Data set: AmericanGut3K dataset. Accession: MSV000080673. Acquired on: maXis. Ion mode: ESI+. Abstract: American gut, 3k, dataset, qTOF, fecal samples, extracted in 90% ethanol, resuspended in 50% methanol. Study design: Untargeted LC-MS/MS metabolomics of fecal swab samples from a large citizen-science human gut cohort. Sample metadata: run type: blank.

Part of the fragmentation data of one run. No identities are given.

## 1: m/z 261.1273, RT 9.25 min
202.0508/100
259.1167/82
138.0987/66
204.1083/59
221.1296/50
147.0849/48
169.0667/45
201.0917/45
133.1005/39

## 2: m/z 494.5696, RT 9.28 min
494.5637/100
270.3150/4
399.8959/3
492.5965/3
87.0451/2
468.0555/2
169.0317/2
203.1396/2
322.9767/2
123.0551/2
271.1329/2
279.1242/2
463.2926/2
241.2738/2
189.0983/2
90.9767/2
375.2143/2
135.1160/1
139.0679/1
354.9750/1
177.0572/1
370.2371/1

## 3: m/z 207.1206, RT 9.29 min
207.1238/100
165.1135/37
148.0868/26
166.1171/8
124.0833/7
134.0571/7
167.0957/5
123.0322/5
130.9060/5
164.0896/4
189.0679/4
83.0605/4
164.1184/4
150.0647/3

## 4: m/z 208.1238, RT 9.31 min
165.1136/100
150.0652/52
148.0865/27
124.0875/21
166.1005/21
168.0762/19
84.0429/14
150.1091/11
85.0632/9
84.0609/8
80.9458/8
167.0945/7
168.1028/6
149.0836/6
83.0584/5
151.0668/5
151.0489/5
163.0833/5

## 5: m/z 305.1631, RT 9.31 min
303.1503/100
141.1235/80
185.0861/72
91.0580/70
289.2013/65
232.7577/61
303.1272/61
199.0517/48
190.0180/44
260.0682/44
220.1188/43
278.1347/43
105.0721/41
80.9495/35
234.0457/35
200.9818/33

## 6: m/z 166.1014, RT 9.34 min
124.0858/100
125.0742/8
148.0849/5
121.0334/4
123.0956/3
138.0931/2
84.0824/2
146.9126/2
126.0687/2
149.0714/2
125.8735/2
83.0575/2
139.0346/1
151.0124/1
84.0409/1
120.0559/1

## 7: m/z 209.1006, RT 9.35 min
150.0658/100
166.1208/19
152.0049/18
149.0693/10
165.1120/9
191.1029/8
151.1041/8
124.0537/6
149.0258/6
169.1119/6
149.0930/6
148.0850/5
168.0733/5

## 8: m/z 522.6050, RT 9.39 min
522.5979/100
190.8998/14
191.8973/8
520.6036/5
173.0970/4
315.6815/4
208.9081/4
270.3152/3
132.9886/3
356.1536/3
149.0917/3
219.0008/3
284.1634/3
458.7376/3
267.1596/3
290.8265/2
398.1920/2
520.3516/2
520.5731/2
395.2262/2
427.0176/2
151.1390/2

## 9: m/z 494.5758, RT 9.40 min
271.3186/100
194.0211/80
90.9749/76
87.0486/71
150.0672/71
195.9740/71
351.2496/63
98.9841/59
284.9091/57
243.2845/55
248.8439/55
247.9056/53
326.8782/53
152.0115/49
189.0609/49
267.1652/49
226.9578/47
286.8219/45
437.2014/45
297.2370/41
347.8515/41
399.0083/41

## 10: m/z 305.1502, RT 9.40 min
212.2365/100
303.1416/100
151.0061/67
190.0246/65
80.9449/60
199.0936/58
80.9577/56
264.1185/46
104.0310/44
215.9981/40
231.0873/40
208.1131/39
236.9931/35
303.0281/33
158.9646/28

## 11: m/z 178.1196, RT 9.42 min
178.1218/100
119.0493/31
91.0533/11
161.1098/7
126.0610/6
107.0617/5
147.0809/4
135.0903/4
117.0675/3

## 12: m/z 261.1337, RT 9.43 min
174.9163/100
80.9501/94
202.1343/73
126.0312/64
178.1031/64
219.1982/61
90.9740/55
158.9662/55

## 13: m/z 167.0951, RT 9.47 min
124.0864/100
125.0835/12
151.0108/7
149.0789/6
150.0644/5
139.0839/4
109.0792/3
81.0421/3
123.0813/3
152.0064/3
85.0363/2
123.8890/2

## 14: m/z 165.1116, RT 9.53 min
124.0868/100
165.1125/42
148.0908/10
84.0420/6
137.1050/5
108.0443/4
123.0863/4
100.0739/3
122.0768/3
110.0844/3
147.0912/3
80.9473/3
125.0801/2
149.0812/2
124.0443/2

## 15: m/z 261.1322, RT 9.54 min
261.1305/100
90.9753/8
90.9560/6
221.1002/6
80.9489/5
193.1206/5
219.1176/4
147.0773/4
159.0593/4
259.0956/3

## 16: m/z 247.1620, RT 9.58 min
124.0855/100
206.1414/12
165.1148/8
124.0377/7
178.0550/6
202.1167/6
176.1175/5
163.9108/5
230.1179/5
125.0888/5
107.9652/4
135.0929/4
146.0939/4
157.0790/4
207.1223/4
146.0587/3
148.0896/3
171.9350/3

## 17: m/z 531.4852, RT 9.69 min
531.4898/100
226.9528/24
158.9637/8
372.9709/3
529.3594/3
169.0334/3
101.0683/3
203.0852/3
211.0410/3
227.0629/2
529.9764/2
228.9591/2
119.0831/2
300.1292/2
489.0685/2
90.9753/2
444.0120/2
168.0363/2
243.1072/2
102.0542/2
352.7818/2
360.8503/2

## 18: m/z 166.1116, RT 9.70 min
124.0858/100
125.0697/9
125.0902/8
123.0946/7
83.0574/7
133.0403/5
126.0581/4
84.0453/4
82.0626/4
150.0787/3
149.0589/3
149.0849/3
81.0414/2
138.0993/2
148.0808/2
108.0018/2
151.9762/2

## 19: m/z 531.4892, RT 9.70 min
531.4868/100
226.9499/8
529.3706/4
90.9771/3
95.9023/2
529.2056/2
147.0161/2
148.9528/2
156.0175/2
389.2542/2
394.9496/2
383.9853/2
528.3936/2
184.8880/2
296.9912/2
397.0329/2
397.2412/2
449.2198/2
148.0082/1
156.9876/1
294.1098/1
325.6849/1

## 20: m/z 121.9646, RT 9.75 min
121.9616/100
95.0583/36

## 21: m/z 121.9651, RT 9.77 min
95.0592/100
121.9645/94

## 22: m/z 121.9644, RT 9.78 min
121.9665/100
122.0987/75
122.0725/56
121.0745/49

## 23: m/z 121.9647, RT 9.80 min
121.9647/100
107.0734/22
95.0599/20

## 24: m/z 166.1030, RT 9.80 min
124.0869/100
148.0879/11
83.0606/10
125.0850/9
149.0773/9
123.0814/8
81.0429/5
84.0550/5
151.0113/4
85.0402/4
108.0607/3
147.0977/3
150.0849/2
164.2103/2

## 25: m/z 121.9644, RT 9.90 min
121.9646/100
81.0533/38
83.0569/29

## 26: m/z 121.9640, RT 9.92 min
121.9643/100
122.0691/34
122.0947/10

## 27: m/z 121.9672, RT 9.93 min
122.0958/100
122.0702/54
121.9709/24
121.0765/11

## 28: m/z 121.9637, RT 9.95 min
121.9648/100
103.9544/12
95.0613/10
96.0804/8

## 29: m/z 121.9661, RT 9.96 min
121.9663/100
119.8374/15
107.0571/11

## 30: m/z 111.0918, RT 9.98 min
111.0909/100
109.0765/4

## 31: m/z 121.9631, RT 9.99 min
90.9291/100

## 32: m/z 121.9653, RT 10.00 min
121.9629/100
122.0705/56
122.0956/54
122.0179/30

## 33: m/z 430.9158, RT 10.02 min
226.9501/100
90.9749/40
429.2795/29
158.9625/29
190.0204/18
362.9302/18
428.3113/16
429.3495/14
184.8903/10
264.9715/10
360.9806/10
245.0202/9
429.2171/9
297.9919/9
369.0085/9
428.2445/8
147.9938/8
338.9334/7
182.9627/7
386.1335/6
80.9493/6
162.0536/6

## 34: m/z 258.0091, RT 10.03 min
90.9764/100
104.0066/17
190.0213/16
147.0130/13
149.0789/10
240.2372/10
87.9768/10
200.1142/10
80.9480/9
131.0102/8
105.0076/8
213.1062/8
240.1159/7
214.2413/6
148.0037/6
191.0608/6
100.9611/5

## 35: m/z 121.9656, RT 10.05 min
121.9646/100
122.0944/52
122.0698/15

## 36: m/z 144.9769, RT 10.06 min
121.9647/100
131.9591/21
144.9806/18
123.9614/6
76.9427/4
122.9670/2
128.0443/2
85.0395/2

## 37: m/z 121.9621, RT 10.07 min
121.9637/100
80.9501/11
98.9488/11

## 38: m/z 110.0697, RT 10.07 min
110.0696/100
108.5152/7

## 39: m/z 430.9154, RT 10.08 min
226.9513/100
90.9757/24
429.3203/16
158.9597/14
429.2820/12
428.3124/11
183.1358/8
335.2222/8
297.1410/8
428.1693/7
226.9127/7
291.1624/7
200.9525/7
228.9572/7
190.0175/6
80.9475/6
104.0053/6
216.9911/6
235.0597/6
161.0190/5
273.1505/5
295.9000/5

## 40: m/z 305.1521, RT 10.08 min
91.0539/100
190.0202/100
170.0304/62
168.0377/60
104.0118/37
212.2407/36
164.8520/27
221.0069/25
258.0035/25
162.0495/23
147.0101/22
156.0186/22
247.0926/18
169.0426/15
155.9633/15
303.3084/14
244.1338/14
152.0081/13
303.1234/13
260.1381/12
113.0511/12
205.1081/12

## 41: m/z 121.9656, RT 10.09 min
121.9649/100
83.0607/10

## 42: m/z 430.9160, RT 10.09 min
226.9531/100
158.9637/63
90.9757/30
429.2987/27
362.9290/11
233.0300/8
418.9858/8
205.9702/8
227.9526/7
427.9453/7
322.9869/6
124.0337/6
162.9973/6
361.1553/6
157.0319/6
170.0254/6
178.9628/6
428.2820/6
428.7261/6
281.9758/5
191.0920/5
320.2588/5

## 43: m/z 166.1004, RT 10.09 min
166.0978/100
124.0862/60
148.0876/10
83.0589/6
125.0821/5
108.0842/3
149.0742/3
123.0871/2
124.0586/2
127.0331/2
150.0642/2
122.0816/2
124.0424/2
125.0560/2
109.0658/1
148.0468/1

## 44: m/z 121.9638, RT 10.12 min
121.9660/100
122.0924/64
122.0714/26
121.0589/13
122.0555/13

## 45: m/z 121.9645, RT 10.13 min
121.9655/100
122.0969/36
122.0707/29
121.0495/10
121.9406/7
121.0742/6

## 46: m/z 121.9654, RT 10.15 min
121.9665/100
83.0608/14
108.0652/8

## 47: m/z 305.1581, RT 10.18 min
305.1579/100
190.0208/17
168.0365/14
212.2355/9
91.0520/8
170.0254/8
191.0254/8
158.9647/5
147.0156/4
148.0067/4
203.0633/4
119.0649/3
163.0445/3
188.1217/3
244.0750/3
151.0104/3
265.1230/3
219.9155/3
155.9660/2
93.9224/2

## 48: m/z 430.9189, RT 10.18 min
226.9484/100
158.9624/29
429.2737/27
429.3090/22
428.3058/19
90.9727/12
170.0303/9
227.0765/9
416.2583/8
362.9250/7
260.0084/6
226.0301/6
144.9844/6
306.1158/6
259.0532/6
428.2667/6
283.1367/5
295.0892/5
297.0090/5
262.0148/5
428.2320/5
160.0319/4

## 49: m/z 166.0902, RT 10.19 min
124.0861/100
84.0410/8
83.0579/6
125.0743/6
126.0953/5
123.0926/5
125.1059/4
107.0559/4
151.0048/3
148.0884/3
81.0371/3

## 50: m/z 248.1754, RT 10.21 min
124.0863/100
165.1160/12
125.0894/10
206.1388/7
80.9495/7
189.1190/7
211.0391/6
149.0983/5
141.0714/5
126.0934/5
207.1539/4
147.0856/4
188.1123/4
207.0675/4
83.0615/4
148.1086/4
162.9967/4
148.0866/3
163.1033/3
161.0242/3
243.7726/2

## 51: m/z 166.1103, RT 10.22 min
124.0869/100
125.0849/14
148.0884/7
84.0454/5
120.0808/4
147.0895/3
123.0922/3
83.0555/3
111.0941/3
149.0865/3
83.0395/2
80.9452/2
150.9903/2

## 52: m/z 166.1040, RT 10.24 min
124.0864/100
83.0585/16
123.0900/9
148.0837/8
84.0425/6
107.0579/6
149.0816/6
150.1240/6
125.0681/5
125.0900/5
82.0132/5
150.0697/4
82.0247/4
84.0663/4
107.0850/4
149.0640/3
125.0530/3

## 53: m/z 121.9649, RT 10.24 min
121.9659/100
82.0679/27

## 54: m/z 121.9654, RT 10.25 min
121.9653/100
77.0347/9
80.9392/8
83.0574/7
94.0624/5

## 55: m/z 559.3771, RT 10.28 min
559.3785/100
516.3278/19
158.9633/19
233.0260/17
190.0332/17
354.8915/16
118.9699/15
226.9541/15
254.0533/14
322.9863/13
557.4880/13
515.3062/13
165.0879/12
216.9210/12
90.9753/11
200.8609/10
214.0314/10
286.9397/9
322.0215/9
557.2343/9
311.0828/9
375.1969/9

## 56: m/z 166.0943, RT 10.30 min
166.0974/100
124.0867/93
125.0851/14
148.0896/12
84.0440/7
123.0920/3
149.0724/3
138.1027/3
108.0046/2
126.0921/2

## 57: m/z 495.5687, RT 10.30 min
495.5678/100
226.9477/11
158.9628/10
90.9732/5
160.9637/5
208.9608/4
356.9381/4
493.5634/3
294.0201/3
174.9594/3
218.9292/3
227.9522/3
270.3174/3
377.2229/3
426.0805/3
439.2950/3
119.0865/3
486.7794/3
492.5547/3
148.0142/2
184.8842/2
262.1162/2

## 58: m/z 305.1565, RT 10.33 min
305.1557/100
168.0372/18
212.2341/11
170.0324/9
190.0244/8
303.1440/8
191.0217/6
259.9992/6
104.0064/6
303.0713/4
171.0372/4
189.9937/3
171.9921/3
205.0824/3
245.1679/3
155.9645/3
147.0158/2
113.0421/2
231.0491/2
87.9780/2

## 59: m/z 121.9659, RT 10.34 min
121.9643/100
93.9713/10

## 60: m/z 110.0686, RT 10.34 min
110.0712/100
82.9381/9
